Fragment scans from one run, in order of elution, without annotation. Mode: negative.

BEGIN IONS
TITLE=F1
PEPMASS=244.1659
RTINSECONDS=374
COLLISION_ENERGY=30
145.0947 100
END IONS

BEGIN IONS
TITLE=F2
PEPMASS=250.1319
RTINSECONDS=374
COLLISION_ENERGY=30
72.9956 11
127.0524 100
END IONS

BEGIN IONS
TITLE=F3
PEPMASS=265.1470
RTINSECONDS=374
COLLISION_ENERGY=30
59.0156 20
96.9604 100
100.9731 38
138.9369 42
182.9206 21
END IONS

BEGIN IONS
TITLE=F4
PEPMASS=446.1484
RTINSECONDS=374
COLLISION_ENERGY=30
89.0215 25
101.0210 37
104.0356 100
119.0308 6
143.0332 6
161.0461 27
221.0661 39
402.2426 74
END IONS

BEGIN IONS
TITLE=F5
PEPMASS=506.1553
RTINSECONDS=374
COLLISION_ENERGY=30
145.0593 19
164.0387 100
END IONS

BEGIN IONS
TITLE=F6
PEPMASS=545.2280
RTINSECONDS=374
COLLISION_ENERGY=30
203.1033 100
END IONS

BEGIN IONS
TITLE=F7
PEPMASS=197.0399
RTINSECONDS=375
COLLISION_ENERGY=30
59.0145 100
119.0198 43
136.9402 30
END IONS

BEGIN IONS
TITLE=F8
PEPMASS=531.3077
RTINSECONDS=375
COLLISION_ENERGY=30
487.2877 100
501.2677 76
501.2897 76
END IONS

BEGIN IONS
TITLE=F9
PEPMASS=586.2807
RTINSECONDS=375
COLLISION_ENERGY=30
145.0644 5
179.0599 15
244.1642 100
556.2838 44
568.3112 63
END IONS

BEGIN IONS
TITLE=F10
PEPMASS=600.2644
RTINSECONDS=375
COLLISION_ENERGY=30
145.1007 6
161.0511 12
258.1485 100
258.1809 11
556.3076 22
END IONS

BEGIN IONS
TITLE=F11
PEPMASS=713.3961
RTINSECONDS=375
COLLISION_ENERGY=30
713.3433 8
713.3994 100
713.4330 3
END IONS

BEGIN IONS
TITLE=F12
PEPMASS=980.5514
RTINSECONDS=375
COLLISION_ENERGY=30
980.4458 32
980.4678 16
980.5225 32
980.5473 100
980.5795 28
END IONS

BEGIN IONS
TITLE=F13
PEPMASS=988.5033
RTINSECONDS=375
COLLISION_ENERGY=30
574.2816 7
988.5107 100
END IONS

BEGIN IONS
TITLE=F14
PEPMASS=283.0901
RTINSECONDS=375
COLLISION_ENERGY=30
59.0146 66
137.0229 100
157.0420 54
201.0311 61
END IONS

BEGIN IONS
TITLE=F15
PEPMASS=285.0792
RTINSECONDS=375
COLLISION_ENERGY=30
114.0187 40
131.0468 100
145.0595 45
END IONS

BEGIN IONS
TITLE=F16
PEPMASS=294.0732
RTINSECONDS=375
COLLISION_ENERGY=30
66.0009 17
109.0283 100
END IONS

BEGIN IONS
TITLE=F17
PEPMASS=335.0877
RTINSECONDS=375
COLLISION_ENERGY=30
128.0621 41
188.9389 100
213.0922 35
231.1127 92
END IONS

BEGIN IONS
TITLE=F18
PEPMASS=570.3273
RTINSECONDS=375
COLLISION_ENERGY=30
570.3046 100
570.3338 43
END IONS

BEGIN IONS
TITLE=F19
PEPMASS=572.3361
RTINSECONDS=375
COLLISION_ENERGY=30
528.3234 82
542.3281 56
572.3395 100
END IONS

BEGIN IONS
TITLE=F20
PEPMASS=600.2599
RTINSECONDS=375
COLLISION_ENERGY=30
145.0578 23
258.1449 100
258.1777 24
556.3236 40
582.3188 46
END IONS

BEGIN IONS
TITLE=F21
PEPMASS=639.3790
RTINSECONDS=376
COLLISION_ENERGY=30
595.3043 22
639.3840 100
END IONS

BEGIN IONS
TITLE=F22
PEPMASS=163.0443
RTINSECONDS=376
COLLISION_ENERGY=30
59.0135 100
END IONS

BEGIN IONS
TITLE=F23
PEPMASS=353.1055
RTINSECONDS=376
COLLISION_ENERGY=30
59.0156 100
72.9957 19
73.0275 37
85.0285 40
188.9337 60
END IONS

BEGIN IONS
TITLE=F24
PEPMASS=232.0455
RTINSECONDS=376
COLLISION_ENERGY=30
153.3453 67
153.7091 100
END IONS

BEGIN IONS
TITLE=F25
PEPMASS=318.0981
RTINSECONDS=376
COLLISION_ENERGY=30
60.9906 8
61.0000 10
78.9565 16
125.0023 52
152.9969 11
171.0063 100
181.0240 12
197.0218 30
226.0436 27
END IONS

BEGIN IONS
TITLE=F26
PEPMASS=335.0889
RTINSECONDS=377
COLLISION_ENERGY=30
145.0610 17
188.9397 77
203.1055 100
END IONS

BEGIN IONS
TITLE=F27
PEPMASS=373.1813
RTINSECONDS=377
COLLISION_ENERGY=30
59.0123 100
173.1041 86
272.9929 43
END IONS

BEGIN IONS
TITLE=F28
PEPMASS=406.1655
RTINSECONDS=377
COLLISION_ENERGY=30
61.9884 65
129.0548 47
191.0524 19
236.1152 84
332.1190 100
406.1602 28
END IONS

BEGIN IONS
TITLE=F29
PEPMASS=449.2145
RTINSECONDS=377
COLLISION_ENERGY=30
128.0376 60
145.0584 11
164.0683 42
275.1058 100
284.1385 16
END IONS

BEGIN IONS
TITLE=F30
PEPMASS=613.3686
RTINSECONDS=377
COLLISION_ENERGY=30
604.3198 7
613.3640 100
END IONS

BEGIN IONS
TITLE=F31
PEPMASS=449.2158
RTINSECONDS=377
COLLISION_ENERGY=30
127.0510 14
128.0357 100
145.0686 5
164.0705 73
173.1004 12
214.0937 10
224.1029 10
242.1078 5
257.0962 14
267.1354 7
275.1036 30
284.1348 86
322.9547 12
334.1462 12
386.2570 22
387.2091 4
449.2111 77
END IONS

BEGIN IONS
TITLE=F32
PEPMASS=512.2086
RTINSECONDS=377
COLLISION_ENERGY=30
127.0492 1
145.0647 6
238.0825 21
239.1198 8
255.1143 2
256.0858 6
340.1628 7
347.9506 12
366.1468 21
441.2537 18
441.2766 5
468.1817 14
485.2579 14
485.3073 8
494.2076 8
512.2114 100
END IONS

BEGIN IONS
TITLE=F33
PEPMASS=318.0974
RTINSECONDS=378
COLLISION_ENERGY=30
60.9928 14
78.9605 59
96.9677 11
114.0217 19
122.9815 8
122.9902 12
124.9996 33
152.9953 35
171.0063 100
181.0262 25
182.0571 7
197.0175 24
217.0070 10
226.0480 8
241.0725 4
244.0810 10
END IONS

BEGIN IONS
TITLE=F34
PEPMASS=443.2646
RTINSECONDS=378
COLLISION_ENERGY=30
114.0171 7
130.0651 14
145.0973 7
145.1066 22
328.2305 100
328.2483 22
426.2294 38
END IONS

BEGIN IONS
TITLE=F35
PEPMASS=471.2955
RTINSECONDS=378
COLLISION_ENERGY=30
61.9881 5
127.0551 16
128.0351 7
131.0453 14
145.0634 100
145.0965 7
306.9822 10
471.2950 90
END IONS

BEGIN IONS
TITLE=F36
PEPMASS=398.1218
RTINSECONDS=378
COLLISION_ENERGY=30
59.0120 9
61.9886 82
86.0244 7
99.0051 23
145.0694 28
171.0067 10
233.9200 100
END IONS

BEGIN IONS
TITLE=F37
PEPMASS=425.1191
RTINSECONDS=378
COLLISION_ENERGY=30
61.9873 100
168.0368 24
END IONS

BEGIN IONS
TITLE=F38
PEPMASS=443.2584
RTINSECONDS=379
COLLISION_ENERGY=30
114.0174 4
145.0973 12
310.2313 27
328.2325 19
381.0183 5
409.2003 70
426.2153 24
426.2456 61
443.2601 100
END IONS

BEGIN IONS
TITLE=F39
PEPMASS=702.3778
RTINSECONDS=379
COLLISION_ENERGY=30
702.3109 100
702.3582 18
702.4302 16
END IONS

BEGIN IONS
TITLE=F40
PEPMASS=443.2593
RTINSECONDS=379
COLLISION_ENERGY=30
130.0629 17
145.0611 4
310.2217 16
409.2052 24
426.2234 6
426.2509 37
443.2547 100
END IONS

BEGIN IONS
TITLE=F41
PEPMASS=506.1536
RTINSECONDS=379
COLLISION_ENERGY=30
101.0228 11
161.0394 22
164.0399 100
179.0544 15
221.0674 62
END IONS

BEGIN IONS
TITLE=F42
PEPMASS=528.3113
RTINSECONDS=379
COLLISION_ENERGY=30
114.0179 37
186.0303 95
204.0518 100
413.2846 36
END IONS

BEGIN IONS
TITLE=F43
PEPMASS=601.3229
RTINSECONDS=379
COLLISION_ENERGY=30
426.2321 8
500.2852 2
557.2983 19
557.3306 7
571.3316 12
583.3021 16
601.3280 100
END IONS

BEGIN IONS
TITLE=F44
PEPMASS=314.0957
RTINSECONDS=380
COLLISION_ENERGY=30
102.0555 28
128.0343 62
128.0556 62
146.0480 100
168.0351 89
END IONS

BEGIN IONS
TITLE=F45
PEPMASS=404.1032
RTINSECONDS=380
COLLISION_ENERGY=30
61.9887 100
END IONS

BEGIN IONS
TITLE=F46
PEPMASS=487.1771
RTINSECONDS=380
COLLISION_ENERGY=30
127.0508 8
145.0621 100
161.0467 5
END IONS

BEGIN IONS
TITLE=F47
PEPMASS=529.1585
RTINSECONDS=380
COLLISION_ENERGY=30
125.0210 3
145.0586 3
187.1063 7
205.0483 3
247.0642 8
367.1123 4
469.1446 13
494.2255 3
499.2719 7
529.1588 100
END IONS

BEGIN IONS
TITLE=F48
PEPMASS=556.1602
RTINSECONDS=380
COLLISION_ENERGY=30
214.0504 100
214.0815 4
496.2679 5
END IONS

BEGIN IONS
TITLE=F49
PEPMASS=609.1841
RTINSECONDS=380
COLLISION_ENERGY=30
267.0716 100
END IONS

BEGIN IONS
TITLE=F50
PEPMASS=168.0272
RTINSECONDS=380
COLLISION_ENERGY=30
100.0403 100
END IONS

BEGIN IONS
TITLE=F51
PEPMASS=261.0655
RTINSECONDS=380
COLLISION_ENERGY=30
161.0413 100
END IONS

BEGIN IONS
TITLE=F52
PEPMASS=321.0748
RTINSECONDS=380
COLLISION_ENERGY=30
145.0618 100
147.0404 38
END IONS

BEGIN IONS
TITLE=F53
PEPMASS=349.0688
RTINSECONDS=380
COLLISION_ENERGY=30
248.9807 86
267.0687 100
267.0793 67
289.0359 23
END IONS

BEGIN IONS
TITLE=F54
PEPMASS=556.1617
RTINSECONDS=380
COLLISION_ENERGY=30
214.0470 100
END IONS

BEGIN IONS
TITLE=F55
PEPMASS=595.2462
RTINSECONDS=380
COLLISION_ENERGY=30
530.9757 8
551.2726 8
595.2499 100
END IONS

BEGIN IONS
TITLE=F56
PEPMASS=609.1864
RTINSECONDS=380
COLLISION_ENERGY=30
267.0703 100
267.1452 4
565.3044 8
END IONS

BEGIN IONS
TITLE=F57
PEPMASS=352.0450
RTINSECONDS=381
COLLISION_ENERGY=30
61.9887 8
105.0181 43
168.0249 20
221.2582 16
222.0793 16
222.2121 24
223.7565 24
224.0320 31
224.2144 62
225.7919 40
225.7983 16
225.9470 40
228.1545 40
228.9023 32
228.9564 8
267.0689 100
289.9593 65
335.0165 48
END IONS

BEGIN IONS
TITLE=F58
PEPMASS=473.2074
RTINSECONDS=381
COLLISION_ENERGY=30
113.0356 9
131.0457 100
179.0547 4
443.2575 5
END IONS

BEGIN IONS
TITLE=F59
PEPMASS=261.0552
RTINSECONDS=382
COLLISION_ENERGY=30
59.0143 25
109.0440 22
135.0566 100
END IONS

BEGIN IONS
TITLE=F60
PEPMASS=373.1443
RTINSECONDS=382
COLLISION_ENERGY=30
59.0127 29
96.0088 50
145.0638 31
248.9794 100
301.1521 88
343.1697 23
END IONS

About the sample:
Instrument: ABI Sciex 6600 TripleTOF
Preparation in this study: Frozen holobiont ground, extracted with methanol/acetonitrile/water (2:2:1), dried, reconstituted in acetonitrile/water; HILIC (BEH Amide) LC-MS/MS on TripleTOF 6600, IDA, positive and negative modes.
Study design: Two symbiotic corals, the stony coral Galaxea fascicularis and the soft coral Clavularia inflata, were exposed to acute heat stress (33 °C for 72 h) or kept at 27 °C. Whole holobiont metabolomes were compared to identify lineage-specific thermal responses.
Sample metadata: run type: pooled QC; method: HILIC, negative mode; sample source: holobiont; material: Holobiont
Project: Lineage-Specific Thermal Tolerance Mechanisms in Stony and Soft Corals: Insights from Photophysiology and Metabolomics
